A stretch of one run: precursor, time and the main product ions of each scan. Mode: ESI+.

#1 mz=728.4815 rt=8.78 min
728.4855 100
699.9808 7
117.0564 5
699.4706 4
117.0913 4
108.0882 4
673.4656 4
725.4335 4
99.0820 4
408.3256 4
389.2041 3
331.1840 3
686.4382 3
287.0322 3

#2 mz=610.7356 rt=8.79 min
610.7325 100
608.7118 24
117.0887 23
100.9908 18
262.8722 17
608.3768 17
505.3430 14
598.3870 13
157.1037 13
175.0930 13
421.2530 13
592.4628 13
237.1158 12
351.2303 12

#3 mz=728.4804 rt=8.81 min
728.4821 100
699.4710 7
700.4848 5
331.2118 3
331.1729 3
177.1168 3
703.4532 3
313.1915 3
184.8913 3
679.4614 3
191.7706 3
721.6294 3
699.4313 3
701.4841 3

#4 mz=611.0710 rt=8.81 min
611.0663 100
133.0865 19
353.2141 19
313.2065 18
131.0919 15
174.0497 13
117.0956 13
447.3009 13
609.0411 13
382.2303 12
264.1268 12
270.9747 12
513.7817 12
452.2863 12

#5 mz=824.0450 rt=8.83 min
824.0425 100
175.1335 9
115.0755 9
157.1003 8
521.2856 7
87.0469 7
389.2566 6
269.1807 6
822.5250 6
637.3810 6
794.5332 6
810.0269 6
205.1068 5
695.4161 5

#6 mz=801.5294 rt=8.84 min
801.5267 100
157.1277 6
777.5264 6
389.2498 5
103.0409 5
735.4666 4
767.4764 4
157.1053 4
195.1436 4
331.1972 4
117.0927 4
147.0634 4
403.2441 4
535.3010 4

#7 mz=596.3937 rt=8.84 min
596.3914 100
349.1789 32
117.0897 27
447.2711 24
505.3304 23
102.0700 22
99.0914 20
89.0594 20
389.2466 19
593.7077 19
592.3682 19
437.7756 19
367.2717 19
186.1248 18

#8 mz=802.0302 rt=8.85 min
802.0281 100
772.5339 6
773.0250 5
233.1744 5
535.3173 4
477.2604 4
117.0946 4
593.3658 4
313.1983 4
505.3307 4
157.1052 4
781.8350 4
96.9227 3
623.7236 3

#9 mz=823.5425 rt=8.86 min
823.5406 100
790.9929 7
820.4988 6
108.0888 6
360.8611 5
146.9900 4
301.1540 4
781.5023 4
177.1149 4
635.3904 4
256.9578 4
563.2399 4
753.5941 4
314.2040 4

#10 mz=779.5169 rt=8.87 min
779.5135 100
751.5240 4
233.1742 3
743.3042 3
750.5213 3
244.1734 3
389.2426 3
273.2039 2
390.2551 2
299.2630 2
264.1326 2
173.0960 2
225.0667 2
117.0978 2

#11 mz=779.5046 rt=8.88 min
779.5064 100
750.4992 7
751.0012 5
505.3231 3
108.0857 3
434.2335 3
549.3167 3
433.2338 3
550.3159 3
215.1403 3
637.9912 3
737.4982 3
253.0849 3
429.2653 3

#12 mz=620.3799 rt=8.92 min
620.3808 100
539.9938 83
477.9750 50
413.9659 33
395.9549 28
363.1476 26
476.8223 23
429.2718 23
336.9335 22
557.9926 22
491.3078 21
600.7275 21
616.5734 20
417.2465 20

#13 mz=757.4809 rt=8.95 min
757.4811 100
755.4395 9
117.0878 7
728.4813 5
728.9793 5
389.2057 5
708.4614 5
188.1045 4
325.2005 4
448.2819 4
660.6178 4
99.0794 4
709.8061 4
279.0529 4

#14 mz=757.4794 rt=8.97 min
757.4767 100
755.4289 9
505.3212 7
728.4729 7
99.0785 6
720.5386 6
730.5139 4
117.0914 4
563.3175 4
674.8784 4
233.1357 4
389.2334 4
158.1237 4
103.0392 4

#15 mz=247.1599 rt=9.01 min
124.0831 100
148.0826 28
125.0877 23
124.1033 18
149.0844 16
107.0772 11
68.9778 10
221.0983 9
165.1103 9
165.0645 9
121.0581 8
107.0570 8
117.0669 8
142.0668 8

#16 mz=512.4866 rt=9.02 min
283.2531 100
512.4852 97
256.2558 80
257.2600 23
284.2590 17
228.2251 15
274.2658 15
88.0863 9
275.2735 9
285.2865 9
130.1008 7
127.1070 7
407.2126 7
230.2353 7

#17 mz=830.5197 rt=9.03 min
830.5160 100
389.2313 6
117.0846 4
802.0021 4
770.8267 3
79.0539 3
767.4400 3
477.2804 3
781.2267 3
244.1519 3
419.2111 3
115.0734 3
176.1552 3
331.1983 3

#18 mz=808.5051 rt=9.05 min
808.5026 100
233.1610 6
786.4659 6
186.1160 5
723.4166 5
433.2216 5
505.3075 4
371.2186 4
552.3401 4
739.7733 4
134.0828 4
206.1278 4
772.1506 4
244.1360 4

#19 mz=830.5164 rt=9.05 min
830.5168 100
108.0840 10
117.0877 10
651.3638 7
825.4655 6
419.2123 6
593.3179 5
505.3162 5
389.2332 5
173.0841 5
277.1473 5
612.3824 5
233.1944 5
828.4025 5

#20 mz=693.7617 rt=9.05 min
693.7631 100
447.2719 20
549.3140 20
685.3721 12
345.1698 11
520.8095 11
600.3502 11
359.1934 11
186.1213 11
89.0590 11
424.2592 10
426.2143 10
210.1054 10
419.7223 10

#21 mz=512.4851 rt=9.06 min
256.2545 100
283.2523 64
512.4844 56
284.2594 21
257.2567 19
228.2229 15
311.2878 12
274.2599 11
231.1982 7
373.0632 7
106.0874 6
188.1080 6
293.1956 6
258.2689 6

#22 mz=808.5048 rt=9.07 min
808.5042 100
117.0866 4
665.3741 4
779.5004 4
389.2376 3
607.3470 3
779.9927 3
157.1116 3
780.4980 3
418.7659 2
781.4952 2
360.2434 2
136.0605 2
476.1963 2

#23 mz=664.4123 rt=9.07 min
664.4111 100
469.2576 13
495.2602 13
447.2958 12
563.3498 12
503.2911 12
157.1191 11
133.0834 11
117.0859 11
476.2744 11
362.6812 10
639.3896 10
382.6978 10
477.2554 10

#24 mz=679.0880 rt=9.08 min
679.0840 100
117.0867 14
447.2731 13
563.3553 9
677.4503 8
624.3802 7
115.0661 7
157.0942 7
155.0924 7
424.2471 7
562.3318 7
620.0661 7
658.5182 7
118.0925 7

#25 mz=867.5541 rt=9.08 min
867.5524 100
865.0728 8
864.2060 7
447.2791 7
771.7974 7
864.8956 7
117.0889 6
859.3828 6
186.1176 5
176.1233 5
158.9559 5
284.0939 5
841.5149 5
264.1678 5

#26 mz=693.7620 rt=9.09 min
693.7594 100
175.1284 25
303.1467 20
319.1245 20
99.0757 17
133.0845 17
404.2250 17
691.3885 16
175.0302 15
157.1012 15
429.2708 15
593.3375 15
439.2622 14
692.0578 14

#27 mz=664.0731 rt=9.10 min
664.0735 100
411.2223 14
387.2198 13
103.0319 12
273.1432 12
437.2412 12
419.2443 11
621.3511 11
622.3958 11
555.3274 9
376.2092 9
391.2114 9
637.6757 9
417.7558 9

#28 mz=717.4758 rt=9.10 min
117.0874 100
389.2354 100
563.3557 62
313.1749 58
447.2800 58
679.4340 48
255.1487 42
677.4111 41
331.1962 38
387.2262 37
622.3911 37
487.2898 35
309.2177 34
505.3126 33

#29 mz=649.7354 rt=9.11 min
649.7329 100
563.3397 14
647.0445 13
373.2158 12
133.0797 12
647.4181 11
117.0872 11
349.1725 11
407.1800 11
416.2376 11
360.1803 10
99.0792 10
620.1674 10
591.3442 10

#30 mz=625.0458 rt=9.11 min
622.0022 100
625.0443 71
623.0073 50
539.9836 42
623.3480 38
117.0874 26
313.1840 23
621.3936 22
184.8768 20
453.7811 19
421.2289 18
505.3242 18
477.9772 18
493.2717 17

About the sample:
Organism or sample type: Mus musculus
Mass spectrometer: maXis
Study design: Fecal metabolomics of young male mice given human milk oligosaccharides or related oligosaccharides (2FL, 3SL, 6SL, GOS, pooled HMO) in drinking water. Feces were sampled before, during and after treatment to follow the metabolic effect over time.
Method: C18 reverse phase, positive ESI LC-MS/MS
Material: feces
Time: d0 pre treatment
Treatment: pHMO in drinking water
Treatment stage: Pre-treatment
